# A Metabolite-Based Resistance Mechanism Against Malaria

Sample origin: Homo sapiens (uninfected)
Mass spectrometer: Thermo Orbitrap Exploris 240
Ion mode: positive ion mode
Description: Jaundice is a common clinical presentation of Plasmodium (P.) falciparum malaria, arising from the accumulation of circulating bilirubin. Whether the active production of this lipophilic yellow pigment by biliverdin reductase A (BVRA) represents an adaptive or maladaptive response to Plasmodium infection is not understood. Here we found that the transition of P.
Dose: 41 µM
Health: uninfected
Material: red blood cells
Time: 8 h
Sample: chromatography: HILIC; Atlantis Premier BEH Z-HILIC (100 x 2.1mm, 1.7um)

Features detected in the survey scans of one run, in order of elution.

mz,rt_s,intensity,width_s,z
155.069,375,1.0e5,12,-
195.123,376,3.7e5,31,-
194.119,376,2.3e5,9,-
258.127,376,1.8e5,11,1
109.063,376,7.2e4,12,-
88.075,377,2.4e5,7,-
72.081,377,1.8e5,27,-
193.123,377,9.1e4,12,-
146.112,378,1.2e5,10,-
172.094,378,3.0e5,11,1
174.112,378,1.5e5,15,1
241.146,378,7.9e4,15,-
146.120,379,2.3e5,12,-
202.143,379,1.1e5,24,-
146.121,380,2.4e5,13,-
166.086,381,1.0e5,16,-
87.044,382,8.3e4,13,-
194.117,383,4.2e5,40,-
184.985,383,2.5e5,23,-
186.112,386,2.8e5,5,-
251.069,386,1.8e5,12,1
188.122,386,6.9e4,7,-
223.031,387,6.0e5,12,1
139.123,387,2.8e5,30,-
90.091,387,1.3e5,107,-
132.102,388,6.6e5,36,-
130.159,388,3.1e5,58,-
83.060,388,2.2e5,87,-
214.144,388,1.3e5,19,-
114.066,391,2.3e5,6,-
186.112,392,5.9e5,10,1
113.107,392,3.7e5,51,-
194.117,394,5.4e5,11,-
184.985,394,2.6e5,46,-
115.086,395,8.0e4,29,-
146.092,396,5.5e5,7,1
195.123,396,3.5e5,26,-
232.110,397,3.0e5,9,1
200.128,397,1.4e5,12,1
194.117,398,5.3e5,9,-
158.117,398,1.0e5,10,-
139.123,399,2.8e5,21,-
114.066,399,2.5e5,13,-
230.113,399,9.7e4,11,-
176.131,400,1.2e5,7,-
212.106,402,1.2e5,15,-
470.811,403,3.9e5,4,-
168.069,403,2.9e5,19,-
535.838,403,2.1e5,7,-
303.883,403,1.9e5,7,-
511.838,403,1.9e5,6,-
492.816,403,1.7e5,7,-
512.822,403,1.5e5,7,-
168.113,403,1.1e5,11,-
278.117,404,5.2e5,9,1
166.086,404,9.3e4,35,-
174.014,405,8.0e4,5,-
217.154,405,7.8e4,7,-
146.165,405,2.1e5,8,-
241.147,405,9.0e4,20,-
241.147,405,8.2e4,27,-
194.117,407,3.9e5,9,-
148.097,407,8.3e4,14,-
374.301,408,1.3e5,44,-
106.086,409,2.8e5,7,-
182.078,409,2.4e5,6,-
204.142,410,7.9e4,4,-
182.117,411,1.3e5,11,-
76.094,412,6.4e5,9,-
182.079,412,5.9e5,3,1
218.150,412,3.3e5,5,-
276.155,412,2.8e5,13,1
203.223,412,2.4e5,5,-
200.121,412,2.0e5,15,-
160.100,412,1.8e5,7,-
104.070,412,1.5e5,14,-
122.099,412,1.1e5,10,-
160.102,412,8.9e4,7,-
88.076,413,4.1e5,68,1
185.983,413,1.7e5,95,-
160.092,413,1.2e5,5,-
263.008,414,9.3e4,6,-
160.092,415,1.2e5,12,-
375.321,416,1.6e5,27,1
90.055,416,1.2e5,48,-
70.065,416,1.0e5,24,-
708.510,416,9.1e4,27,1
204.134,417,5.1e5,6,-
114.066,417,2.6e5,7,-
184.133,417,1.0e5,13,-
204.103,417,8.3e4,8,-
175.116,417,5.2e5,5,-
151.096,417,6.9e4,82,-
185.128,418,9.7e4,6,-
100.076,418,8.8e4,6,-
218.150,419,4.3e5,6,-
194.138,419,2.0e5,8,1
225.121,419,1.2e5,6,-
242.151,419,8.6e4,87,-
241.095,419,7.2e4,6,-
